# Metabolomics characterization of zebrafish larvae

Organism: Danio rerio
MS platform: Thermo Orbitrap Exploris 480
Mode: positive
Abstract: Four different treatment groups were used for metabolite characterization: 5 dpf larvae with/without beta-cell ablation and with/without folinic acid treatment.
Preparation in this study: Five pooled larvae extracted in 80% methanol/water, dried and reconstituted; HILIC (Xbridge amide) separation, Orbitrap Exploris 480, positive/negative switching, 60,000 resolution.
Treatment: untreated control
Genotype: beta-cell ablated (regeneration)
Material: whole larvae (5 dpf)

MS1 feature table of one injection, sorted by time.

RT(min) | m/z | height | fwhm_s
7.30 | 243.080 | 3.5e5 | 4
7.30 | 349.055 | 2.9e5 | 5
7.30 | 148.051 | 2.8e5 | 5
7.30 | 269.161 | 2.7e5 | 4
7.30 | 327.106 | 2.4e5 | 4
7.30 | 432.209 | 2.2e5 | 5
7.30 | 269.117 | 2.0e5 | 3
7.30 | 168.036 | 1.8e5 | 4
7.30 | 361.172 | 1.6e5 | 5
7.30 | 79.024 | 1.4e5 | 3
7.30 | 398.203 | 1.4e5 | 4
7.30 | 303.092 | 1.3e5 | 4
7.30 | 362.073 | 1.1e5 | 3
7.30 | 273.102 | 1.1e5 | 7
7.30 | 357.214 | 1.0e5 | 4
7.30 | 146.051 | 1.0e5 | 3
7.30 | 294.155 | 9.7e4 | 7
7.30 | 489.134 | 9.6e4 | 3
7.30 | 179.048 | 9.3e4 | 3
7.31 | 143.081 | 3.4e5 | 4
7.31 | 318.105 | 2.9e5 | 4
7.31 | 322.107 | 2.3e5 | 4
7.31 | 268.104 | 2.0e5 | 12
7.31 | 547.104 | 1.8e5 | 4
7.31 | 90.055 | 1.8e5 | 4
7.31 | 326.108 | 1.7e5 | 5
7.31 | 641.225 | 1.5e5 | 3
7.31 | 223.054 | 1.3e5 | 5
7.31 | 80.280 | 1.2e5 | 4
7.31 | 654.091 | 1.1e5 | 3
7.31 | 530.146 | 1.1e5 | 3
7.32 | 149.058 | 5.5e5 | 5
7.32 | 85.076 | 4.7e5 | 3
7.32 | 519.127 | 4.4e5 | 5
7.32 | 743.187 | 4.0e5 | 3
7.32 | 442.053 | 1.8e5 | 9
7.32 | 88.052 | 1.8e5 | 5
7.32 | 177.087 | 1.6e5 | 5
7.32 | 458.164 | 1.5e5 | 3
7.32 | 850.108 | 1.2e5 | 4
7.33 | 234.025 | 7.0e5 | 7
7.33 | 135.060 | 7.0e5 | 6
7.33 | 195.017 | 6.6e5 | 6
7.33 | 675.284 | 6.3e5 | 7
7.33 | 531.149 | 6.0e5 | 4
7.33 | 175.071 | 5.9e5 | 6
7.33 | 194.033 | 5.6e5 | 6
7.33 | 245.161 | 4.7e5 | 4
7.33 | 194.118 | 4.6e5 | 8
7.33 | 445.061 | 4.4e5 | 4
7.33 | 216.014 | 4.0e5 | 5
7.33 | 174.124 | 2.7e5 | 5
7.33 | 601.133 | 2.6e5 | 8
7.33 | 249.999 | 2.5e5 | 3
7.33 | 309.129 | 2.5e5 | 5
7.33 | 262.129 | 2.3e5 | 5
7.33 | 405.069 | 2.1e5 | 4
7.33 | 106.062 | 1.9e5 | 4
7.33 | 131.034 | 1.6e5 | 5
7.33 | 364.107 | 1.5e5 | 3
7.33 | 327.211 | 1.4e5 | 7
7.33 | 230.096 | 1.4e5 | 4
7.33 | 406.013 | 1.2e5 | 3
7.33 | 247.166 | 1.2e5 | 5
7.33 | 332.002 | 1.0e5 | 4
7.33 | 258.153 | 7.9e4 | 5
7.35 | 475.144 | 2.7e5 | 4
7.35 | 469.130 | 2.1e5 | 5
7.35 | 576.146 | 2.0e5 | 3
7.35 | 162.112 | 1.8e5 | 5
7.35 | 778.098 | 1.3e5 | 3
7.35 | 123.980 | 1.3e5 | 5
7.36 | 455.225 | 1.5e5 | 7
7.36 | 714.117 | 1.1e5 | 3
7.36 | 226.150 | 8.6e4 | 8
7.37 | 212.060 | 3.4e5 | 5
7.37 | 134.081 | 7.9e4 | 4
7.38 | 513.179 | 7.8e5 | 3
7.38 | 584.089 | 4.0e5 | 7
7.38 | 818.328 | 3.5e5 | 3
7.38 | 725.219 | 2.5e5 | 5
7.38 | 373.171 | 2.4e5 | 5
7.38 | 897.532 | 1.3e5 | 5
7.38 | 180.069 | 1.0e5 | 6
7.38 | 531.203 | 9.6e4 | 3
7.39 | 76.038 | 7.2e5 | 4
7.39 | 135.088 | 6.0e5 | 5
7.39 | 605.285 | 5.5e5 | 3
7.39 | 182.109 | 4.9e5 | 5
7.39 | 105.035 | 4.5e5 | 4
7.39 | 705.260 | 3.8e5 | 3
7.39 | 300.136 | 3.6e5 | 5
7.39 | 105.037 | 3.4e5 | 4
7.39 | 76.037 | 2.9e5 | 4
7.39 | 135.085 | 2.7e5 | 5
7.39 | 846.641 | 2.5e5 | 5
7.39 | 325.129 | 2.5e5 | 5
7.39 | 342.105 | 2.5e5 | 4
7.39 | 198.097 | 2.0e5 | 9
7.39 | 376.172 | 2.0e5 | 3
7.39 | 412.112 | 1.9e5 | 3
7.39 | 704.257 | 1.8e5 | 3
7.39 | 731.179 | 1.8e5 | 5
7.39 | 239.130 | 1.6e5 | 3
7.39 | 846.713 | 1.3e5 | 5
7.39 | 537.168 | 1.3e5 | 4
7.39 | 246.054 | 1.1e5 | 4
7.39 | 88.078 | 1.1e5 | 3
7.39 | 258.061 | 1.0e5 | 6
7.39 | 870.203 | 9.4e4 | 3
7.40 | 228.115 | 2.2e5 | 7
7.40 | 491.198 | 2.1e5 | 4
7.40 | 238.038 | 2.1e5 | 4
7.40 | 285.136 | 2.0e5 | 4
7.40 | 277.103 | 1.8e5 | 3
7.40 | 562.200 | 1.5e5 | 3
7.40 | 201.087 | 1.4e5 | 3
7.40 | 84.081 | 1.3e5 | 58
7.41 | 416.034 | 7.1e5 | 8
7.41 | 289.144 | 6.5e5 | 3
7.41 | 139.055 | 5.0e5 | 5
7.41 | 244.137 | 4.2e5 | 4
7.41 | 324.059 | 4.0e5 | 3
7.41 | 406.161 | 3.7e5 | 8
7.41 | 346.160 | 3.4e5 | 4
7.41 | 417.162 | 2.8e5 | 5
7.41 | 353.106 | 2.5e5 | 3
7.41 | 422.036 | 2.4e5 | 6
7.41 | 369.100 | 2.0e5 | 3
7.41 | 477.183 | 1.9e5 | 4
7.41 | 572.215 | 1.8e5 | 3
7.41 | 564.214 | 1.6e5 | 3
7.41 | 174.112 | 1.2e5 | 5
7.41 | 224.059 | 1.1e5 | 4
7.42 | 384.129 | 7.3e5 | 8
7.42 | 263.087 | 7.2e5 | 3
7.42 | 249.108 | 6.5e5 | 3
7.42 | 319.100 | 5.8e5 | 5
7.42 | 255.134 | 5.7e5 | 4
7.42 | 248.088 | 4.5e5 | 5
7.42 | 416.048 | 4.3e5 | 5
7.42 | 144.065 | 4.3e5 | 5
7.42 | 771.130 | 4.2e5 | 4
7.42 | 289.157 | 4.2e5 | 4
7.42 | 444.032 | 4.1e5 | 6
7.42 | 219.005 | 4.1e5 | 5
7.42 | 433.060 | 3.9e5 | 5
7.42 | 398.204 | 3.6e5 | 4
7.42 | 249.072 | 3.3e5 | 3
7.42 | 88.039 | 3.3e5 | 5
7.42 | 144.982 | 3.1e5 | 11
7.42 | 268.069 | 3.0e5 | 4
7.42 | 237.016 | 2.8e5 | 5
7.42 | 811.146 | 2.8e5 | 2
7.42 | 744.084 | 2.5e5 | 4
7.42 | 379.084 | 2.5e5 | 5
7.42 | 350.120 | 2.5e5 | 4
7.42 | 191.093 | 2.3e5 | 3
7.42 | 184.044 | 2.3e5 | 4
7.42 | 247.057 | 2.2e5 | 5
7.42 | 186.016 | 2.2e5 | 5
7.42 | 495.025 | 2.2e5 | 4
7.42 | 474.104 | 2.1e5 | 3
7.42 | 512.051 | 2.0e5 | 4
7.42 | 171.096 | 2.0e5 | 3
7.42 | 335.077 | 1.9e5 | 3
7.42 | 245.077 | 1.9e5 | 3
7.42 | 336.127 | 1.8e5 | 3
7.42 | 227.103 | 1.7e5 | 5
7.42 | 719.039 | 1.7e5 | 2
7.42 | 364.065 | 1.6e5 | 3
7.42 | 694.171 | 1.6e5 | 5
7.42 | 258.154 | 1.6e5 | 3
7.42 | 486.126 | 1.5e5 | 3
7.42 | 248.124 | 1.5e5 | 5
7.42 | 523.741 | 1.3e5 | 3
7.42 | 306.076 | 1.3e5 | 3
7.42 | 404.025 | 1.3e5 | 6
7.42 | 770.128 | 1.2e5 | 4
7.42 | 377.130 | 1.2e5 | 3
7.42 | 306.130 | 1.1e5 | 4
7.42 | 116.034 | 1.1e5 | 3
7.42 | 348.083 | 1.1e5 | 3
7.42 | 558.174 | 1.1e5 | 3
7.42 | 286.099 | 1.0e5 | 3
7.42 | 378.115 | 1.0e5 | 2
7.42 | 260.053 | 9.0e4 | 3
7.42 | 288.141 | 8.7e4 | 3
7.42 | 373.912 | 8.4e4 | 5
7.43 | 275.160 | 4.0e5 | 5
7.43 | 338.076 | 2.6e5 | 4
7.43 | 516.096 | 1.8e5 | 4
7.43 | 720.316 | 1.8e5 | 5
7.43 | 153.085 | 1.2e5 | 5
7.43 | 166.072 | 1.0e5 | 5
7.43 | 280.964 | 9.2e4 | 3
7.45 | 346.586 | 1.7e5 | 3
7.45 | 364.099 | 9.3e4 | 3
7.46 | 320.157 | 7.0e5 | 4
7.46 | 690.161 | 6.5e5 | 5
